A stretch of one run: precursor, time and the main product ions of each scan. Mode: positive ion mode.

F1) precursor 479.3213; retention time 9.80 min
<peak_mz>81.033 98.032 98.984 124.936 133.084 159.098 169.074 172.975 176.788 188.104 202.978 267.124 290.163 313.094 344.057 399.302 434.932 435.362 464.394 464.546 477.269 479.324</peak_mz>
<abundance>0.05 0.03 0.46 0.07 0.04 0.05 0.04 0.03 0.06 0.04 0.03 0.05 0.06 0.04 0.04 0.05 0.04 0.05 0.05 0.05 0.05 1.00</abundance>

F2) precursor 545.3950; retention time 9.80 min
<peak_mz>87.044 89.061 115.077 133.085 165.084 167.098 206.905 231.029 249.205 275.107 370.264 441.230 446.258 479.324 490.832 500.011 525.262 542.375 542.472 543.352 543.413 545.402</peak_mz>
<abundance>0.06 0.05 0.05 0.05 0.07 0.05 0.09 0.05 0.06 0.05 0.05 0.05 0.06 0.19 0.05 0.05 0.05 0.10 0.06 0.06 0.06 1.00</abundance>

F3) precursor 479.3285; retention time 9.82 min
<peak_mz>86.106 98.986 100.990 107.072 119.029 124.938 190.902 229.222 267.167 268.171 270.094 303.107 308.820 308.983 311.137 311.250 421.245 435.362 448.354 464.527 465.377 479.322</peak_mz>
<abundance>0.04 0.15 0.06 0.06 0.04 0.08 0.04 0.03 0.04 0.05 0.03 0.04 0.04 0.04 0.10 0.03 0.04 0.05 0.05 0.04 0.05 1.00</abundance>

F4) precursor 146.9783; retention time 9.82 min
<peak_mz>106.090 123.964 133.958 146.979</peak_mz>
<abundance>0.06 1.00 0.05 0.19</abundance>

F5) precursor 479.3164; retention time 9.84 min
<peak_mz>85.099 98.985 124.086 124.937 125.089 208.884 221.053 242.286 267.168 291.210 294.242 311.132 311.152 383.305 396.237 425.142 431.093 435.363 465.368 466.391 477.211 477.319</peak_mz>
<abundance>0.10 1.00 0.10 0.53 0.10 0.14 0.10 0.15 0.16 0.14 0.10 0.12 0.11 0.10 0.14 0.11 0.11 0.15 0.10 0.10 0.19 0.12</abundance>

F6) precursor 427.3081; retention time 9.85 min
<peak_mz>80.951 89.056 90.975 115.079 185.042 218.111 219.133 233.229 248.929 258.120 259.903 261.125 268.092 325.326 381.287 391.110 392.937 401.989 408.337 411.256 424.459 425.334</peak_mz>
<abundance>0.51 0.47 1.00 0.49 0.69 0.61 0.61 0.61 0.51 0.51 0.61 0.65 0.59 0.51 0.57 0.49 0.49 0.53 0.61 0.98 0.88 0.55</abundance>

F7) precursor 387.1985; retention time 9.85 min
<peak_mz>81.067 177.112 211.206 224.117 261.118 283.153 286.981 296.183 297.085 297.291 326.281 337.203 338.218 341.187 342.197 368.398 371.227 385.176 385.255 385.289 385.364 387.199</peak_mz>
<abundance>0.05 0.03 0.05 0.04 0.05 0.04 0.03 0.04 0.04 0.06 0.03 0.04 0.04 0.10 0.09 0.04 0.13 0.05 0.28 0.67 0.03 1.00</abundance>

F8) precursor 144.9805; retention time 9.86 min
<peak_mz>121.966 131.960 144.981</peak_mz>
<abundance>1.00 0.15 0.39</abundance>

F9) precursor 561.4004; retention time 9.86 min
<peak_mz>90.974 137.100 165.090 173.131 223.883 269.252 271.239 282.283 290.983 372.230 417.230 457.276 458.283 473.272 491.333 515.318 541.317 558.435 559.115 559.379 559.519 561.394</peak_mz>
<abundance>0.05 0.03 0.05 0.04 0.03 0.05 0.03 0.09 0.04 0.03 0.05 0.05 0.07 0.04 0.03 0.07 0.03 0.04 0.06 0.94 0.18 1.00</abundance>

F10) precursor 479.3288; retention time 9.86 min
<peak_mz>98.985 133.086 139.036 176.070 199.018 204.089 226.213 257.190 259.169 284.910 299.113 311.137 386.291 419.290 421.231 433.198 435.363 465.480 476.302 476.377 477.247 479.322</peak_mz>
<abundance>0.29 0.12 0.06 0.05 0.04 0.05 0.10 0.05 0.06 0.04 0.05 0.23 0.04 0.05 0.05 0.05 0.09 0.05 0.09 0.06 0.10 1.00</abundance>

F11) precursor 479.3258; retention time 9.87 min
<peak_mz>98.982 107.966 124.938 203.059 205.031 227.203 235.130 242.986 243.079 267.184 268.173 311.143 323.913 365.206 365.262 408.851 420.312 459.282 465.379 476.282 477.276 479.327</peak_mz>
<abundance>0.14 0.10 0.05 0.05 0.04 0.05 0.04 0.06 0.05 0.05 0.05 0.11 0.04 0.08 0.05 0.04 0.04 0.06 0.04 0.07 0.08 1.00</abundance>

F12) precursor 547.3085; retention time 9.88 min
<peak_mz>164.936 219.071 229.068 232.133 245.152 258.032 298.355 298.969 410.156 413.144 479.274 479.329 480.330 492.034 499.108 530.529 541.348 544.441 544.945 545.295 545.334 545.400</peak_mz>
<abundance>0.06 0.05 0.04 0.05 0.04 0.05 0.07 0.04 0.05 0.04 0.04 0.14 0.12 0.05 0.05 0.06 0.07 0.17 0.05 0.09 0.22 1.00</abundance>

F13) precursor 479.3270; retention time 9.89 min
<peak_mz>87.041 98.983 124.937 137.003 139.073 155.141 166.087 221.042 225.078 231.153 267.178 274.879 295.236 298.296 311.137 360.255 380.263 394.939 415.260 477.230 477.314 479.325</peak_mz>
<abundance>0.02 0.13 0.04 0.02 0.04 0.03 0.04 0.02 0.02 0.03 0.02 0.02 0.03 0.03 0.05 0.03 0.03 0.03 0.02 0.05 0.04 1.00</abundance>

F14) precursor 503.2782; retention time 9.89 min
<peak_mz>101.068 141.058 183.069 224.887 248.211 321.066 340.136 348.926 365.282 399.230 400.251 436.304 437.108 437.187 440.765 457.217 458.279 459.344 501.227 501.263 501.372 503.282</peak_mz>
<abundance>0.04 0.04 0.04 0.04 0.04 0.05 0.04 0.07 0.03 0.06 0.04 0.06 0.04 0.04 0.06 0.04 0.09 0.04 0.06 0.11 0.53 1.00</abundance>

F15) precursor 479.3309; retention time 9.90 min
<peak_mz>80.946 87.045 89.060 90.976 98.966 98.984 99.115 100.990 116.993 124.940 152.068 161.092 173.136 175.965 190.904 254.832 311.146 326.958 404.256 440.128 462.168 479.324</peak_mz>
<abundance>0.03 0.03 0.05 0.03 0.03 0.14 0.03 0.03 0.03 0.06 0.03 0.04 0.03 0.04 0.03 0.03 0.13 0.04 0.03 0.03 0.03 1.00</abundance>

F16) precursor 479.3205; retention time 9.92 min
<peak_mz>97.077 98.985 116.991 124.939 133.107 177.113 184.208 195.123 280.256 311.139 329.156 365.093 399.006 436.351 452.298 465.409 476.313 476.380 477.245 477.282 477.728 479.325</peak_mz>
<abundance>0.02 0.12 0.02 0.04 0.03 0.03 0.03 0.03 0.03 0.05 0.02 0.02 0.02 0.05 0.03 0.02 0.05 0.03 0.04 0.05 0.02 1.00</abundance>

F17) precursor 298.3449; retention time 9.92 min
<peak_mz>80.949 90.975 147.026 158.967 177.955 186.213 198.011 257.112 267.177 281.051 283.283 296.297 298.348</peak_mz>
<abundance>0.07 0.06 0.07 0.09 0.08 0.06 0.06 0.09 0.07 0.05 0.04 0.06 1.00</abundance>

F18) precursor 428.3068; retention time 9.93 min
<peak_mz>90.976 107.967 165.088 204.056 229.999 230.038 233.040 260.889 262.071 265.143 289.215 290.966 311.299 324.336 337.198 351.710 355.144 364.088 371.164 393.145 419.994 425.450</peak_mz>
<abundance>0.59 0.39 0.98 0.39 0.48 0.43 0.52 0.46 0.46 0.59 0.50 0.50 0.67 1.00 0.57 0.91 0.57 0.43 0.41 0.54 0.41 0.59</abundance>

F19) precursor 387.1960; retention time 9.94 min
<peak_mz>80.949 82.946 163.052 220.859 227.040 248.982 283.145 297.279 311.945 317.167 322.030 328.160 330.869 341.193 343.189 371.227 384.017 385.182 385.255 385.292 385.346 387.198</peak_mz>
<abundance>0.08 0.04 0.04 0.03 0.04 0.03 0.03 0.03 0.06 0.04 0.05 0.05 0.07 0.14 0.05 0.03 0.03 0.03 0.30 0.39 0.03 1.00</abundance>

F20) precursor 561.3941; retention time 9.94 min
<peak_mz>151.074 165.091 198.085 223.887 282.279 288.926 296.051 310.310 311.217 336.080 457.274 461.798 479.314 480.223 504.853 515.313 516.322 550.076 559.285 559.378 559.509 561.398</peak_mz>
<abundance>0.03 0.08 0.03 0.05 0.08 0.04 0.03 0.04 0.03 0.05 0.05 0.04 0.06 0.04 0.05 0.04 0.04 0.05 0.05 0.50 0.15 1.00</abundance>

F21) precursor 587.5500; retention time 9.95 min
<peak_mz>90.977 117.098 125.036 133.079 136.050 248.868 251.173 309.946 365.106 369.967 417.225 421.227 437.295 446.754 546.232 567.462 584.393 585.280 585.386 585.568 585.654 587.546</peak_mz>
<abundance>0.28 0.22 0.27 0.21 0.24 0.25 0.38 0.19 0.36 0.21 0.27 0.28 0.20 0.31 0.25 0.24 0.24 0.21 0.40 0.22 0.24 1.00</abundance>

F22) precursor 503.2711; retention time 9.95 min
<peak_mz>82.945 163.148 168.939 171.065 200.067 225.041 283.033 285.903 333.075 354.979 397.208 399.223 419.314 437.658 457.277 463.005 465.516 477.976 482.398 500.477 501.296 501.376</peak_mz>
<abundance>0.05 0.04 0.06 0.06 0.04 0.04 0.04 0.05 0.06 0.09 0.05 0.05 0.05 0.05 0.09 0.04 0.04 0.04 0.05 0.04 0.10 1.00</abundance>

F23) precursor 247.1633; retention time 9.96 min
<peak_mz>80.951 82.939 83.060 107.061 124.086 125.083 126.081 148.090 178.060 189.113 204.173 205.143 206.130 207.149 212.141 219.974</peak_mz>
<abundance>0.07 0.05 0.03 0.05 1.00 0.12 0.04 0.08 0.05 0.05 0.05 0.04 0.04 0.05 0.07 0.06</abundance>

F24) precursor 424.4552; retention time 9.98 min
<peak_mz>87.048 90.976 165.090 169.031 190.903 190.968 195.078 200.197 202.851 203.044 223.124 321.149 365.104 365.239 368.981 376.350 392.883 408.295 421.231 421.276 422.236 424.453</peak_mz>
<abundance>0.05 0.15 0.07 0.04 0.04 0.04 0.06 0.04 0.04 0.06 0.05 0.04 0.10 0.05 0.04 0.06 0.04 0.06 0.06 0.05 0.38 1.00</abundance>

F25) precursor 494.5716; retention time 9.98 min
<peak_mz>87.042 98.984 176.994 198.013 265.106 270.322 276.314 336.803 341.204 352.815 359.156 377.226 399.139 437.211 437.230 438.203 457.350 459.237 479.403 489.812 492.469 494.567</peak_mz>
<abundance>0.06 0.34 0.05 0.06 0.07 0.06 0.05 0.07 0.05 0.06 0.05 0.08 0.06 0.06 0.07 0.06 0.14 0.05 0.05 0.05 0.05 1.00</abundance>

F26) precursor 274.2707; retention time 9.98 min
<peak_mz>90.978 181.082 217.923 237.137 255.248 256.266 274.274</peak_mz>
<abundance>0.07 0.06 0.05 0.07 0.06 0.22 1.00</abundance>

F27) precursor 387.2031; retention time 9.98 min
<peak_mz>80.947 90.930 133.088 148.940 216.922 218.920 219.036 224.866 251.242 297.290 306.279 310.319 318.998 324.329 337.006 341.192 343.144 382.953 385.190 385.254 385.289</peak_mz>
<abundance>0.14 0.06 0.11 0.07 0.10 0.06 0.07 0.09 0.11 0.06 0.09 0.11 0.17 0.05 0.12 0.50 0.06 0.06 0.16 1.00 0.74</abundance>

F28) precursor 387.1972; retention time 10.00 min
<peak_mz>80.949 87.041 133.103 138.064 216.930 243.116 298.278 325.118 329.034 339.211 341.192 342.192 346.938 355.956 368.391 371.231 385.182 385.260 385.292 387.201</peak_mz>
<abundance>0.09 0.04 0.06 0.08 0.05 0.09 0.04 0.05 0.04 0.05 0.04 0.05 0.05 0.03 0.08 0.11 0.08 0.56 0.72 1.00</abundance>

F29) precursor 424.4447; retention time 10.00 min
<peak_mz>82.940 90.978 116.107 147.112 165.088 172.141 256.169 290.115 321.145 324.335 365.105 377.322 406.312 407.331 408.265 422.236</peak_mz>
<abundance>0.08 0.21 0.10 0.07 0.13 0.11 0.08 0.07 0.28 0.08 0.07 0.08 0.10 0.07 0.13 1.00</abundance>

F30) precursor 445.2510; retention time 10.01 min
<peak_mz>107.967 139.001 174.940 206.891 235.238 252.010 261.181 272.130 274.951 275.058 302.929 307.072 312.297 325.266 382.056 391.281 399.263 400.240 418.999 441.964 443.296 443.333</peak_mz>
<abundance>0.06 0.06 0.10 0.06 0.06 0.09 0.10 0.06 0.08 0.08 0.05 0.07 0.07 0.06 0.06 0.05 0.05 0.08 0.05 0.06 0.45 1.00</abundance>

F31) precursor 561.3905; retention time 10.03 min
<peak_mz>101.094 128.076 165.089 255.291 265.277 282.283 310.292 363.256 385.244 433.039 438.929 445.199 457.277 491.335 536.366 557.564 558.421 558.463 559.383 559.465 559.515 559.867</peak_mz>
<abundance>0.05 0.07 0.11 0.06 0.05 0.14 0.05 0.07 0.05 0.04 0.06 0.04 0.12 0.05 0.05 0.04 0.07 0.05 1.00 0.10 0.35 0.07</abundance>

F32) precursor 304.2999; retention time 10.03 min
<peak_mz>80.951 91.055 121.026 172.868 174.069 207.161 212.243 216.999 243.255 247.107 250.172 257.998 284.296 302.270 302.295 302.378 304.296</peak_mz>
<abundance>0.13 0.33 0.08 0.07 0.11 0.17 0.26 0.09 0.10 0.09 0.07 0.10 0.14 0.09 0.18 0.08 1.00</abundance>

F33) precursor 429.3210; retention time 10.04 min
<peak_mz>80.948 89.057 90.975 109.101 149.095 174.014 176.112 192.147 199.085 225.052 237.207 258.818 311.289 313.009 324.317 340.178 367.063 381.390 390.939 409.224 427.309 429.320</peak_mz>
<abundance>0.03 0.04 0.04 0.04 0.04 0.03 0.04 0.04 0.03 0.06 0.03 0.04 0.04 0.04 0.04 0.05 0.03 0.03 0.05 0.03 0.49 1.00</abundance>

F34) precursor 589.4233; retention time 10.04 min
<peak_mz>135.122 190.130 297.166 310.311 321.142 331.010 357.135 393.270 421.239 456.981 479.336 506.949 547.002 561.279 566.792 586.403 586.494 586.895 587.350 587.396 587.552 589.426</peak_mz>
<abundance>0.04 0.05 0.04 0.04 0.04 0.04 0.05 0.05 0.05 0.05 0.04 0.05 0.05 0.04 0.04 0.13 0.07 0.06 0.07 0.10 0.44 1.00</abundance>

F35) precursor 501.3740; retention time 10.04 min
<peak_mz>101.075 165.118 192.905 193.027 233.114 255.018 281.838 334.008 383.245 398.978 399.234 411.263 417.105 437.097 444.129 454.868 457.273 458.371 459.275 499.322 499.357 501.373</peak_mz>
<abundance>0.06 0.04 0.05 0.04 0.05 0.04 0.04 0.04 0.08 0.06 0.04 0.05 0.04 0.04 0.04 0.04 0.06 0.06 0.04 0.04 0.04 1.00</abundance>

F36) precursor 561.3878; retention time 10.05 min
<peak_mz>81.070 89.059 107.087 107.966 165.062 216.915 264.264 282.284 310.305 395.192 434.219 457.273 479.005 479.338 501.343 515.319 558.213 558.463 559.388 559.520 559.798 559.856</peak_mz>
<abundance>0.04 0.04 0.04 0.06 0.04 0.05 0.04 0.06 0.06 0.05 0.06 0.05 0.05 0.06 0.08 0.12 0.05 0.05 1.00 0.39 0.05 0.07</abundance>

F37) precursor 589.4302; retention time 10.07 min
<peak_mz>87.045 145.083 213.108 215.093 235.094 237.144 371.269 408.991 419.130 420.855 444.983 533.048 546.902 553.863 583.372 586.046 586.402 586.910 587.411 587.484 587.560 589.428</peak_mz>
<abundance>0.06 0.04 0.03 0.03 0.04 0.04 0.03 0.04 0.04 0.03 0.03 0.04 0.05 0.03 0.03 0.07 0.10 0.09 0.18 0.05 0.21 1.00</abundance>

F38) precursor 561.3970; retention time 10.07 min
<peak_mz>165.089 166.100 277.076 310.305 345.788 354.973 456.968 457.283 460.831 479.327 482.069 514.020 515.307 521.308 539.795 552.868 558.367 558.447 559.316 559.388 559.518 561.399</peak_mz>
<abundance>0.07 0.04 0.02 0.09 0.03 0.03 0.02 0.03 0.03 0.04 0.04 0.02 0.09 0.03 0.03 0.02 0.05 0.04 0.08 0.53 0.19 1.00</abundance>

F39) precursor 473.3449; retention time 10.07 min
<peak_mz>80.949 98.983 107.967 108.042 123.045 142.937 167.071 199.155 207.099 247.076 261.065 301.208 306.994 313.278 320.989 357.997 408.315 420.507 428.970 471.048 471.327 473.344</peak_mz>
<abundance>0.03 0.07 0.03 0.03 0.02 0.02 0.04 0.03 0.03 0.03 0.03 0.03 0.02 0.03 0.03 0.03 0.05 0.03 0.04 0.04 0.63 1.00</abundance>

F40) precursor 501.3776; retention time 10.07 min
<peak_mz>87.039 101.070 115.079 131.069 194.960 203.132 227.203 238.141 289.159 300.821 317.899 357.135 365.102 410.404 414.117 416.099 452.369 457.274 483.304 499.262 499.348 501.376</peak_mz>
<abundance>0.03 0.04 0.04 0.03 0.03 0.06 0.03 0.03 0.04 0.03 0.03 0.03 0.07 0.04 0.03 0.04 0.03 0.11 0.03 0.06 0.10 1.00</abundance>

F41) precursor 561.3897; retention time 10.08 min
<peak_mz>166.096 279.031 281.290 302.303 310.313 321.153 395.248 400.934 415.235 437.196 479.316 480.322 546.525 557.879 558.318 558.371 558.443 559.298 559.385 559.521 559.869 561.397</peak_mz>
<abundance>0.03 0.04 0.03 0.03 0.03 0.03 0.03 0.04 0.04 0.03 0.03 0.05 0.04 0.03 0.04 0.04 0.07 0.03 0.54 0.21 0.05 1.00</abundance>

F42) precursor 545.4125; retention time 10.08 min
<peak_mz>124.935 143.047 247.759 260.944 283.270 289.157 312.299 343.109 354.887 373.164 405.924 425.331 441.699 475.163 479.322 480.328 498.921 542.351 542.453 543.264 543.391 545.408</peak_mz>
<abundance>0.05 0.04 0.05 0.05 0.04 0.04 0.04 0.05 0.04 0.06 0.04 0.06 0.04 0.05 0.29 0.08 0.05 0.04 0.06 0.04 0.14 1.00</abundance>

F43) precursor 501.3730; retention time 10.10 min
<peak_mz>87.044 101.068 168.075 187.039 196.995 226.964 320.085 334.734 339.123 385.235 399.257 408.065 411.271 430.990 453.294 457.279 457.337 458.351 485.356 499.300 499.394 501.378</peak_mz>
<abundance>0.14 0.06 0.06 0.07 0.07 0.07 0.06 0.06 0.07 0.06 0.07 0.06 0.07 0.08 0.06 0.16 0.07 0.10 0.07 0.10 0.07 1.00</abundance>

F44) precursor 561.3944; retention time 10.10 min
<peak_mz>87.042 124.077 203.053 282.280 310.301 330.095 411.913 429.369 446.266 456.988 473.356 479.339 495.316 515.308 530.116 558.491 558.874 559.286 559.382 559.521 559.868 561.398</peak_mz>
<abundance>0.04 0.04 0.04 0.03 0.04 0.04 0.04 0.03 0.04 0.04 0.03 0.04 0.04 0.06 0.03 0.04 0.03 0.08 0.67 0.20 0.05 1.00</abundance>

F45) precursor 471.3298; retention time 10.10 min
<peak_mz>123.940 133.088 147.111 148.920 177.102 183.061 202.064 305.857 310.126 343.131 349.158 356.984 406.050 415.277 425.209 451.359 452.372 453.982 468.297 469.303 469.350 471.329</peak_mz>
<abundance>0.06 0.15 0.05 0.07 0.06 0.06 0.06 0.05 0.05 0.07 0.05 0.07 0.06 0.06 0.06 0.05 0.07 0.08 0.04 0.14 0.08 1.00</abundance>

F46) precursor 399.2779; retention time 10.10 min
<peak_mz>80.939 90.977 106.951 155.167 199.071 225.074 243.101 283.260 295.194 297.294 299.164 309.163 311.294 312.288 329.232 337.174 341.208 352.175 357.151 357.189 397.028 397.321</peak_mz>
<abundance>0.15 0.12 0.11 0.11 0.55 0.14 0.11 0.10 0.10 0.14 0.56 0.10 1.00 0.16 0.10 0.13 0.13 0.18 0.13 0.11 0.10 0.18</abundance>

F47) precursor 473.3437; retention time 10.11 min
<peak_mz>99.117 203.026 210.886 301.701 342.079 345.189 353.237 364.116 373.185 395.837 425.451 430.287 433.005 453.370 461.765 471.335 473.342</peak_mz>
<abundance>0.02 0.03 0.03 0.02 0.02 0.02 0.03 0.03 0.02 0.02 0.02 0.02 0.03 0.04 0.03 0.60 1.00</abundance>

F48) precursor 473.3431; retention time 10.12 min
<peak_mz>112.951 140.975 177.121 208.962 213.049 265.023 307.891 324.697 327.214 336.978 387.812 405.108 409.073 414.311 424.910 425.282 433.011 435.346 436.354 471.257 471.328 473.342</peak_mz>
<abundance>0.02 0.03 0.02 0.02 0.02 0.02 0.02 0.03 0.03 0.02 0.03 0.02 0.02 0.02 0.02 0.03 0.04 0.02 0.02 0.05 0.56 1.00</abundance>

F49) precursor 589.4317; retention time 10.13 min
<peak_mz>117.957 163.151 177.114 210.891 227.123 248.919 274.141 332.153 359.225 376.241 399.327 421.243 533.014 539.285 585.872 586.415 586.450 586.915 587.415 587.484 587.545 589.431</peak_mz>
<abundance>0.05 0.05 0.04 0.04 0.04 0.04 0.04 0.06 0.05 0.04 0.04 0.04 0.05 0.05 0.05 0.07 0.09 0.05 0.13 0.06 0.16 1.00</abundance>

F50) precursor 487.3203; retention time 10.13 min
<peak_mz>80.946 80.959 125.157 132.968 163.075 177.115 188.957 241.156 297.007 297.034 321.079 333.934 352.904 382.033 418.790 421.221 436.988 443.283 485.058 485.119 485.343 485.377</peak_mz>
<abundance>0.31 0.26 0.36 0.26 0.23 0.58 0.23 0.28 0.27 0.28 0.34 0.28 0.25 0.28 0.31 0.49 0.38 0.33 0.33 0.35 0.72 1.00</abundance>

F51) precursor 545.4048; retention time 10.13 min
<peak_mz>113.129 124.935 166.955 186.006 211.092 216.924 276.142 332.282 339.214 359.071 359.248 421.232 479.322 489.351 501.972 529.379 535.899 542.259 542.464 543.393 543.453 545.401</peak_mz>
<abundance>0.06 0.12 0.07 0.09 0.08 0.09 0.07 0.08 0.06 0.09 0.07 0.07 0.43 0.07 0.09 0.06 0.09 0.09 0.07 0.18 0.08 1.00</abundance>

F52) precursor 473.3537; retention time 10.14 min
<peak_mz>89.059 133.081 204.135 276.167 285.077 304.137 308.127 311.304 401.051 427.282 443.341 465.097 471.250 471.332</peak_mz>
<abundance>0.03 0.04 0.04 0.03 0.03 0.03 0.03 0.04 0.03 0.06 0.03 0.03 0.07 1.00</abundance>

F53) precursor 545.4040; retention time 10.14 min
<peak_mz>89.055 124.942 165.094 226.960 283.262 289.158 327.299 332.211 353.211 392.890 473.920 479.322 480.327 523.289 536.694 542.348 542.384 542.535 542.586 543.390 543.468 545.401</peak_mz>
<abundance>0.05 0.05 0.04 0.04 0.05 0.04 0.04 0.04 0.04 0.04 0.04 0.16 0.05 0.05 0.05 0.07 0.05 0.07 0.07 0.09 0.07 1.00</abundance>

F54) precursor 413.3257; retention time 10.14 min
<peak_mz>80.944 82.943 259.110 269.239 270.941 283.275 291.160 293.209 297.108 336.282 343.133 345.233 355.216 355.280 363.288 367.191 382.824 384.290 410.477 411.193 413.326</peak_mz>
<abundance>0.05 0.07 0.04 0.05 0.07 0.09 0.07 0.05 0.07 0.04 0.10 0.08 0.05 0.07 0.09 0.09 0.10 0.06 0.07 0.07 1.00</abundance>

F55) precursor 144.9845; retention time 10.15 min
<peak_mz>117.980 121.966 131.960 144.982</peak_mz>
<abundance>0.04 1.00 0.12 0.34</abundance>

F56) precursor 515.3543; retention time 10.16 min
<peak_mz>136.929 257.268 296.932 379.961 384.070 429.314 430.946 457.330 467.395 469.321 475.120 494.727 495.388 496.393 512.414 512.504 512.826 513.259 513.397 513.472 513.511 515.353</peak_mz>
<abundance>0.04 0.03 0.06 0.04 0.04 0.03 0.04 0.07 0.04 0.04 0.04 0.04 0.04 0.07 0.06 0.05 0.04 0.06 0.13 0.04 0.05 1.00</abundance>

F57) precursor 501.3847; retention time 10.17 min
<peak_mz>90.056 90.978 101.074 115.074 145.088 177.116 201.115 231.105 262.933 336.891 368.993 400.223 457.289 457.343 464.025 470.956 482.412 498.367 499.216 499.342 499.387 501.379</peak_mz>
<abundance>0.08 0.05 0.06 0.05 0.04 0.05 0.05 0.06 0.06 0.05 0.05 0.08 0.06 0.08 0.05 0.05 0.05 0.07 0.06 0.14 0.08 1.00</abundance>

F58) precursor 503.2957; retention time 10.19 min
<peak_mz>80.946 101.069 168.070 199.094 207.184 292.684 318.982 322.133 325.228 362.673 368.986 373.713 428.006 428.310 457.269 457.964 459.898 474.009 500.370 501.319 501.376</peak_mz>
<abundance>0.04 0.04 0.04 0.04 0.04 0.04 0.03 0.04 0.03 0.03 0.03 0.03 0.04 0.06 0.05 0.03 0.04 0.04 0.03 0.14 1.00</abundance>

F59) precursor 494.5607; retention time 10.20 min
<peak_mz>87.044 89.062 149.132 159.064 177.105 188.100 203.126 206.892 210.083 216.924 217.122 221.141 238.963 313.191 434.105 437.245 439.274 475.284 489.777 491.321 492.320 494.567</peak_mz>
<abundance>0.03 0.03 0.03 0.04 0.03 0.03 0.04 0.05 0.04 0.03 0.04 0.03 0.04 0.04 0.03 0.04 0.04 0.04 0.05 0.03 0.04 1.00</abundance>

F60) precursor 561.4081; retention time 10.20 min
<peak_mz>90.974 124.086 158.962 209.066 243.083 281.307 310.316 311.330 389.118 397.116 434.837 457.272 474.306 479.325 509.323 515.313 523.186 558.445 558.714 559.383 559.518 559.870</peak_mz>
<abundance>0.05 0.04 0.10 0.05 0.04 0.07 0.07 0.06 0.05 0.04 0.04 0.06 0.05 0.09 0.06 0.08 0.05 0.08 0.04 1.00 0.26 0.19</abundance>

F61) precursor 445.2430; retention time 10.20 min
<peak_mz>80.948 89.058 128.045 149.024 152.028 174.936 206.886 222.942 225.043 227.061 300.156 312.194 313.208 385.158 399.235 420.186 442.120 442.321 443.217 443.298 443.332 445.239</peak_mz>
<abundance>0.06 0.06 0.05 0.07 0.03 0.05 0.03 0.10 0.05 0.05 0.04 0.06 0.05 0.04 0.06 0.04 0.04 0.05 0.05 0.30 0.66 1.00</abundance>

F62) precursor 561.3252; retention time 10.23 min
<peak_mz>80.947 130.082 162.990 198.863 227.049 241.110 254.186 303.861 310.747 319.150 399.089 405.302 457.264 465.969 479.313 500.932 515.311 558.359 559.321 559.384 559.520 561.328</peak_mz>
<abundance>0.09 0.05 0.08 0.05 0.06 0.05 0.07 0.07 0.05 0.05 0.08 0.05 0.11 0.07 0.05 0.06 0.24 0.08 0.18 0.87 0.30 1.00</abundance>

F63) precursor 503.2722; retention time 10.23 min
<peak_mz>99.044 155.061 157.115 170.016 201.954 216.930 311.027 314.281 341.252 355.248 357.277 367.256 427.362 439.130 446.173 457.292 458.272 465.032 470.847 500.393 501.376 501.425</peak_mz>
<abundance>0.07 0.05 0.05 0.06 0.05 0.05 0.05 0.06 0.07 0.06 0.07 0.07 0.09 0.06 0.05 0.16 0.12 0.05 0.05 0.06 1.00 0.10</abundance>

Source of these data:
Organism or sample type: Homo sapiens
MS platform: maXis impact HD
Run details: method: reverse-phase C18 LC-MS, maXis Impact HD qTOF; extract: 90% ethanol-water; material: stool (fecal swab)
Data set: American Gut Phase 1 - Metabolomics
MassIVE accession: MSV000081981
